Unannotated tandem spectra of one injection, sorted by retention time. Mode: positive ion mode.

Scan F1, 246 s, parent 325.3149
m/z (Th) | Int.
---: | ---:
88.113 | 670
149.023 | 673
150.026 | 446
205.082 | 304
206.090 | 225
220.976 | 286
280.164 | 999
289.284 | 284
307.297 | 248
308.182 | 204

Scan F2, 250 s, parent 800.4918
m/z (Th) | Int.
---: | ---:
59.062 | 42
149.022 | 61
150.027 | 36
184.072 | 93
279.153 | 27
391.283 | 229
392.287 | 325
393.290 | 197
782.564 | 495
800.503 | 999

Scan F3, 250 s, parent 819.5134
m/z (Th) | Int.
---: | ---:
184.074 | 73
185.074 | 39
429.241 | 999
636.473 | 46
636.496 | 27
678.450 | 22
721.475 | 34
759.395 | 59
760.454 | 76
801.581 | 183

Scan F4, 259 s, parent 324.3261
m/z (Th) | Int.
---: | ---:
86.097 | 17
149.023 | 149
205.086 | 56
279.091 | 7
279.160 | 129
289.165 | 8
307.188 | 8
307.247 | 8
324.326 | 999

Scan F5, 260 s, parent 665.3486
m/z (Th) | Int.
---: | ---:
119.086 | 103
133.064 | 92
235.147 | 41
237.163 | 209
279.124 | 76
411.183 | 83
429.195 | 54
441.189 | 45
545.250 | 50
665.349 | 999

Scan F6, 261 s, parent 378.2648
m/z (Th) | Int.
---: | ---:
83.083 | 111
100.111 | 999
257.966 | 130
279.095 | 54
325.220 | 146
361.301 | 62
378.262 | 994

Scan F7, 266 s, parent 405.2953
m/z (Th) | Int.
---: | ---:
57.073 | 156
71.087 | 299
85.103 | 72
113.134 | 106
127.149 | 135
149.023 | 999
261.147 | 275
275.165 | 120
293.173 | 99
301.132 | 82

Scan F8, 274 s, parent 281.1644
m/z (Th) | Int.
---: | ---:
121.028 | 52
122.032 | 36
123.033 | 28
149.023 | 510
150.026 | 762
151.028 | 999
205.089 | 46
206.091 | 78
207.090 | 146
281.166 | 339

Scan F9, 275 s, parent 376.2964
m/z (Th) | Int.
---: | ---:
101.058 | 31
121.102 | 7
316.001 | 44
341.206 | 11
341.299 | 138
341.309 | 86
359.308 | 76
359.339 | 12
376.296 | 999

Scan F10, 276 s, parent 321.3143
m/z (Th) | Int.
---: | ---:
97.102 | 54
123.113 | 29
137.133 | 53
149.026 | 47
165.155 | 33
200.978 | 27
219.168 | 57
260.944 | 31
303.307 | 173
321.314 | 999

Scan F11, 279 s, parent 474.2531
m/z (Th) | Int.
---: | ---:
147.020 | 86
165.031 | 36
210.991 | 25
229.003 | 38
305.034 | 26
306.037 | 24
361.096 | 39
362.100 | 72
417.158 | 248
418.162 | 999

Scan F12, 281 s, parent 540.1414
m/z (Th) | Int.
---: | ---:
177.088 | 319
223.068 | 648
225.060 | 579
281.044 | 261
283.045 | 627
355.070 | 301
505.082 | 239
523.105 | 457
523.132 | 526
540.148 | 999

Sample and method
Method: positive mode QTOF
Run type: pooled QC
Dataset: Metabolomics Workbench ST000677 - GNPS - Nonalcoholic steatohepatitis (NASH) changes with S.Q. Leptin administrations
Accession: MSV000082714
